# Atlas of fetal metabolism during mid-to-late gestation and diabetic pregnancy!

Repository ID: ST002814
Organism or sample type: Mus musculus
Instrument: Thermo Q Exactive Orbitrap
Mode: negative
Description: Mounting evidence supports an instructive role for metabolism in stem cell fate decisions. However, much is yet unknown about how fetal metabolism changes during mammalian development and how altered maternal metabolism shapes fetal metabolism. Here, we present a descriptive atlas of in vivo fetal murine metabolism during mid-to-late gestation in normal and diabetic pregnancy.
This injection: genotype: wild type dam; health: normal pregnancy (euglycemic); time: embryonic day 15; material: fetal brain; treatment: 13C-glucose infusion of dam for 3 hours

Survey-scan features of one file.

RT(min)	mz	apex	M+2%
6.45	333.0678	3.9e4	-
6.45	256.0586	3.1e4	-
6.45	357.0315	2.7e4	-
6.50	80.9153	2.1e5	-
6.50	78.9174	1.8e5	-
6.50	205.0365	1.6e5	-
6.50	146.0808	1.3e5	-
6.50	198.0704	1.1e5	-
6.50	411.0812	9.8e4	-
6.50	254.9325	9.7e4	-
6.50	271.9592	9.3e4	-
6.50	258.9816	8.8e4	-
6.50	260.9795	8.1e4	-
6.50	96.9572	4.9e4	-
6.50	378.0960	4.2e4	-
6.50	248.9444	3.6e4	-
6.50	159.5410	3.4e4	-
6.50	211.0823	3.3e4	-
6.50	246.9463	3.3e4	-
6.50	252.0538	3.2e4	-
6.50	94.9915	2.9e4	-
6.50	224.0119	2.9e4	-
6.50	316.0029	2.7e4	-
6.50	220.0388	2.7e4	-
6.50	180.0586	2.4e4	-
6.50	318.0007	2.3e4	-
6.50	89.0413	1.7e4	-
6.56	164.8348	1.2e5	-
6.56	182.8988	1.1e5	-
6.56	134.8932	9.9e4	-
6.56	272.0536	9.6e4	-
6.56	269.9612	9.3e4	-
6.56	330.9179	7.6e4	-
6.56	201.8008	7.5e4	-
6.56	226.9069	6.7e4	-
6.56	218.0421	6.7e4	-
6.56	96.9429	6.3e4	-
6.56	357.0664	5.4e4	-
6.56	282.1187	5.0e4	-
6.56	303.0011	4.6e4	-
6.56	268.9296	4.6e4	-
6.56	257.8183	4.4e4	-
6.56	96.9650	4.0e4	-
6.56	274.0508	3.9e4	-
6.56	170.8321	3.8e4	-
6.56	184.8948	3.8e4	-
6.56	255.8215	3.4e4	-
6.56	220.9365	3.3e4	-
6.56	74.9604	3.0e4	-
6.56	219.0358	2.7e4	-
6.56	96.9710	2.7e4	-
6.56	223.0490	2.6e4	-
6.56	190.9503	2.4e4	-
6.61	254.8812	1.6e5	-
6.61	252.8833	1.5e5	-
6.61	92.9265	1.3e5	-
6.61	228.9988	1.2e5	-
6.61	94.9236	1.1e5	-
6.61	312.9075	9.2e4	-
6.61	165.0328	7.5e4	-
6.61	132.8664	6.4e4	-
6.61	239.1141	6.1e4	-
6.61	218.9399	5.2e4	-
6.61	403.5542	3.9e4	-
6.61	314.9044	3.6e4	-
6.61	152.8823	2.9e4	-
6.61	332.8585	2.8e4	-
6.61	150.8851	2.5e4	-
6.61	98.9916	2.4e4	-
6.66	305.0441	1.8e5	-
6.66	372.9696	1.1e5	-
6.66	227.0307	9.0e4	-
6.66	364.9837	7.7e4	-
6.66	245.0062	6.7e4	-
6.66	96.9936	6.1e4	-
6.66	304.0151	6.0e4	-
6.66	96.9782	6.0e4	-
6.66	196.0638	5.0e4	-
6.66	306.0120	4.6e4	-
6.66	188.0665	4.1e4	-
6.66	134.8636	3.7e4	-
6.66	572.0780	3.5e4	-
6.66	180.9899	3.3e4	-
6.66	330.0598	2.4e4	-
6.71	290.0874	2.3e5	-
6.71	286.9112	2.1e5	-
6.71	326.0638	1.6e5	-
6.71	244.0222	1.5e5	-
6.71	260.9972	1.3e5	-
6.71	220.0572	1.3e5	-
6.71	262.9952	1.3e5	-
6.71	344.0741	9.9e4	-
6.71	227.0864	9.7e4	-
6.71	226.9585	9.7e4	-
6.71	221.0516	9.3e4	-
6.71	288.9082	9.3e4	-
6.71	363.0216	7.4e4	-
6.71	227.0073	7.0e4	-
6.71	285.0447	6.9e4	-
6.71	390.9803	6.2e4	-
6.71	132.0652	5.7e4	-
6.71	176.0553	5.6e4	-
6.71	269.0141	4.8e4	-
6.71	366.0563	4.4e4	-
6.71	214.9954	4.4e4	-
6.71	280.1029	4.0e4	-
6.71	139.9831	3.9e4	-
6.71	325.0936	3.6e4	-
6.71	290.9901	3.5e4	-
6.71	184.9532	3.5e4	-
6.71	371.9735	3.3e4	-
6.71	212.9271	3.3e4	-
6.71	288.9921	3.3e4	-
6.71	379.0148	3.0e4	-
6.71	358.1246	3.0e4	-
6.71	228.9808	2.7e4	-
6.76	248.0531	2.3e5	-
6.76	118.0833	2.1e5	-
6.76	144.0049	1.9e5	-
6.76	308.1146	1.9e5	-
6.76	187.0906	1.8e5	-
6.76	178.0054	1.6e5	-
6.76	225.0644	1.5e5	-
6.76	185.0112	1.5e5	-
6.76	195.1211	1.5e5	-
6.76	209.9330	1.4e5	-
6.76	118.0448	1.3e5	-
6.76	182.9548	1.3e5	-
6.76	300.0011	1.1e5	-
6.76	195.0091	1.1e5	-
6.76	118.0535	1.0e5	-
6.76	148.0318	8.9e4	-
6.76	249.0559	8.4e4	-
6.76	184.0602	8.2e4	-
6.76	321.0481	8.2e4	-
6.76	118.0657	8.1e4	-
6.76	418.1110	7.8e4	-
6.76	311.1077	7.4e4	-
6.76	232.9235	7.0e4	-
6.76	371.1351	6.6e4	-
6.76	184.0805	6.0e4	-
6.76	154.0262	5.9e4	-
6.76	248.0432	5.8e4	-
6.76	184.9320	5.7e4	-
6.76	211.9302	5.6e4	-
6.76	381.0836	5.5e4	-
6.76	369.0838	4.9e4	-
6.76	313.0031	4.9e4	-
6.76	246.0193	4.8e4	-
6.76	382.9944	4.8e4	-
6.76	222.0236	4.6e4	-
6.76	118.0425	4.5e4	-
6.76	229.0833	4.5e4	-
6.76	222.0548	4.4e4	-
6.76	222.0642	4.3e4	-
6.76	250.0497	4.3e4	-
6.76	373.0976	4.2e4	-
6.76	228.9553	3.5e4	-
6.76	171.0762	3.1e4	-
6.76	72.9917	2.8e4	-
6.76	363.0785	2.6e4	-
6.82	259.0903	2.5e5	-
6.82	377.0009	2.4e5	-
6.82	72.0076	1.9e5	-
6.82	74.0233	1.8e5	-
6.82	395.0113	1.8e5	-
6.82	194.9764	1.8e5	-
6.82	195.0776	1.8e5	-
6.82	247.0397	1.7e5	-
6.82	381.0300	1.6e5	-
6.82	276.0942	1.5e5	-
6.82	256.0489	1.2e5	-
6.82	321.0975	1.2e5	-
6.82	247.0495	1.1e5	-
6.82	369.0152	1.0e5	-
6.82	328.1237	1.0e5	-
6.82	298.0279	9.8e4	-
6.82	384.1185	9.8e4	-
6.82	210.0325	8.8e4	-
6.82	377.1290	8.7e4	-
6.82	158.0421	8.5e4	-
6.82	198.0601	8.3e4	-
6.82	391.1348	8.1e4	-
6.82	177.0393	7.8e4	-
6.82	274.1765	7.7e4	-
6.82	245.0942	7.7e4	-
6.82	318.0115	7.3e4	-
6.82	321.0005	7.0e4	-
6.82	300.1194	6.9e4	-
6.82	385.0614	6.7e4	-
6.82	306.1492	6.6e4	-
6.82	114.0293	6.6e4	-
6.82	209.0655	6.3e4	-
6.82	319.0025	5.4e4	-
6.82	344.1089	5.0e4	-
6.82	140.0314	4.9e4	-
6.82	195.0311	4.5e4	-
6.82	394.0150	4.2e4	-
6.82	318.0628	4.2e4	-
6.82	190.9477	3.9e4	-
6.82	182.9761	3.3e4	-
6.82	247.0034	3.0e4	-
6.82	187.0712	3.0e4	-
6.82	186.0872	2.8e4	-
6.82	208.0454	2.8e4	-
6.82	191.0375	2.8e4	-
6.87	115.0022	2.4e5	-
6.87	181.9647	2.4e5	-
6.87	391.1083	2.1e5	-
6.87	401.0560	1.8e5	-
6.87	309.0932	1.4e5	-
6.87	118.0541	1.3e5	-
6.87	431.1027	1.2e5	-
6.87	118.0146	1.1e5	-
6.87	433.1116	9.5e4	-
6.87	405.1240	9.2e4	-
6.87	398.0975	8.6e4	-
6.87	201.0700	8.2e4	-
6.87	405.0874	7.1e4	-
6.87	366.1199	7.1e4	-
6.87	376.0046	6.9e4	-
6.87	449.1135	6.7e4	-
6.87	298.1135	6.5e4	-
6.87	119.0466	6.1e4	-
6.87	395.0623	5.8e4	-
6.87	413.1092	5.0e4	-
6.87	134.0443	5.0e4	-
6.87	343.0501	3.7e4	-
6.87	96.9834	2.8e4	-
6.92	195.0813	2.1e5	-
6.92	314.0179	1.9e5	-
6.92	118.0638	1.8e5	-
6.92	443.1198	1.6e5	-
6.92	521.0317	1.4e5	-
6.92	195.0579	1.0e5	-
6.92	227.0353	7.7e4	-
6.92	184.9889	5.4e4	-
6.92	386.0930	4.2e4	-
6.92	159.0649	4.1e4	-
6.92	221.0659	3.7e4	-
6.92	189.0756	2.8e4	-
6.97	306.0855	2.3e5	-
6.97	320.0646	2.2e5	-
6.97	182.9359	1.7e5	-
6.97	334.0803	1.4e5	-
6.97	231.0977	1.1e5	-
6.97	149.0441	1.1e5	-
6.97	369.0661	4.8e4	-
7.02	168.0418	1.0e5	-
7.02	88.0025	3.6e4	-
7.07	999.1082	1.7e5	-
7.07	126.0386	1.3e5	-
7.07	207.9887	1.0e5	-
7.07	254.0332	9.9e4	-
7.07	253.0212	6.1e4	-
7.07	302.1000	5.6e4	-
7.07	333.0599	5.4e4	-
7.12	304.0698	1.9e5	-
7.12	90.0440	1.6e5	-
7.12	756.1513	1.1e5	-
7.12	80.9637	9.4e4	-
7.12	310.0901	8.3e4	-
7.12	396.0167	7.1e4	-
7.12	272.9992	6.7e4	-
7.17	880.1471	1.8e5	-
7.17	294.0281	1.8e5	-
7.17	334.0438	1.6e5	-
7.17	167.9960	1.5e5	-
7.17	76.9686	1.5e5	-
7.17	125.9638	1.4e5	-
7.17	149.9852	1.2e5	-
7.17	128.0061	1.0e5	-
7.17	226.0475	9.0e4	-
7.17	253.0127	8.4e4	-
7.17	286.9771	7.6e4	-
7.17	376.0308	6.8e4	-
7.17	78.9570	6.1e4	-
7.17	128.0008	6.0e4	-
7.22	315.0494	2.2e5	-
7.22	182.9878	1.5e5	-
7.22	106.9792	1.5e5	-
7.22	278.9976	1.5e5	-
7.22	423.0940	1.1e5	-
7.22	912.1277	1.1e5	-
7.22	363.0730	1.0e5	-
7.22	81.9514	7.3e4	-
7.22	93.9712	7.0e4	-
7.22	197.9743	4.6e4	-
7.27	299.0314	2.5e5	-
7.27	88.0613	2.2e5	-
7.27	130.0994	1.9e5	-
7.27	761.1881	1.9e5	-
7.27	249.1283	1.8e5	-
7.27	88.0308	1.7e5	-
7.27	596.0836	1.5e5	-
7.27	550.0664	1.2e5	-
7.27	183.0300	1.2e5	-
7.27	236.0038	1.1e5	-
7.27	886.2023	1.1e5	-
7.27	638.1705	9.6e4	-
7.27	413.1550	7.2e4	-
7.27	278.0014	6.4e4	-
7.27	111.0186	4.8e4	-
7.27	549.0590	4.6e4	-
7.32	277.0579	2.4e5	-
7.32	145.0790	2.3e5	-
7.32	130.0657	2.3e5	-
7.32	556.1210	1.9e5	-
7.32	425.0528	1.9e5	-
7.32	182.9910	1.6e5	-
7.32	382.0617	1.0e5	-
7.32	83.0124	9.9e4	-
7.32	432.1262	8.8e4	-
7.32	353.0948	8.5e4	-
7.32	642.2279	7.3e4	-
7.32	184.9869	6.6e4	-
7.32	918.1833	5.9e4	-
7.32	321.0452	5.6e4	-
7.32	87.7643	3.3e4	-
7.37	112.9864	2.5e5	-
7.37	276.1305	2.3e5	-
7.37	392.1999	2.1e5	-
7.37	125.0164	1.9e5	-
7.37	88.0497	1.9e5	-
7.37	238.0194	1.8e5	-
7.37	562.1762	1.6e5	-
7.37	145.0655	1.2e5	-
7.37	767.2425	1.2e5	-
7.37	341.1490	1.1e5	-
7.37	349.0649	1.1e5	-
7.37	304.0777	1.1e5	-
7.37	407.1994	1.0e5	-
7.37	319.0773	9.6e4	-
7.37	131.0334	9.4e4	-
7.37	322.0881	9.4e4	-
7.37	477.1238	9.3e4	-
7.37	310.1246	8.9e4	-
7.37	321.1044	8.8e4	-
7.37	283.1128	8.8e4	-
7.37	350.9865	7.8e4	-
7.37	124.0792	7.5e4	-
7.37	298.1123	7.5e4	-
7.37	322.0204	7.5e4	-
7.37	350.0681	7.3e4	-
7.37	171.1379	6.4e4	-
7.37	85.9990	5.8e4	-
7.37	299.9004	5.5e4	-
7.42	175.0115	2.4e5	-
7.42	152.0427	2.2e5	-
7.42	88.0167	2.2e5	-
7.42	146.0577	2.2e5	-
7.42	175.0060	2.1e5	-
7.42	522.0861	2.0e5	-
7.42	130.0556	1.8e5	-
7.42	337.0881	1.8e5	-
7.42	228.0801	1.5e5	-
7.42	113.0228	1.2e5	-
7.42	88.0483	1.2e5	-
7.42	73.5678	1.1e5	-
7.42	125.0341	9.9e4	-
7.42	89.0360	7.4e4	-
7.42	73.5668	5.4e4	-
7.42	109.0393	4.3e4	-
7.47	149.0738	2.6e5	-
7.47	145.0547	2.2e5	-
7.47	145.1060	2.1e5	-
7.47	175.0571	2.1e5	-
7.47	121.0393	1.5e5	-
7.47	145.0424	1.1e5	-
7.47	201.0198	8.4e4	-
7.47	350.8796	6.2e4	-
7.47	138.0182	4.0e4	-
7.52	167.0422	1.5e5	-
7.52	365.1345	1.2e5	-
7.52	96.9760	1.0e5	-
7.52	145.0844	7.3e4	-
7.52	150.0773	6.4e4	-
7.57	471.1032	1.9e5	-
7.57	378.0714	1.5e5	-
7.57	219.0691	1.2e5	-
7.57	321.1293	1.0e5	-
7.57	556.1036	8.2e4	-
7.57	394.0977	7.7e4	-
7.57	161.0555	4.0e4	-
7.62	130.0405	2.6e5	-
7.62	375.0363	2.4e5	-
7.62	766.1061	1.9e5	-
7.62	175.0084	1.7e5	-
7.62	278.0331	1.7e5	-
7.62	254.6970	1.5e5	-
7.62	253.0013	1.5e5	-
7.62	220.0725	1.2e5	-
7.62	221.0758	1.1e5	-
7.62	145.0491	9.6e4	-
7.62	155.0643	7.2e4	-
7.67	306.0904	2.4e5	-
7.67	328.0574	2.1e5	-
7.67	130.9994	1.6e5	-
7.67	481.0990	1.4e5	-
7.67	306.1374	1.3e5	-
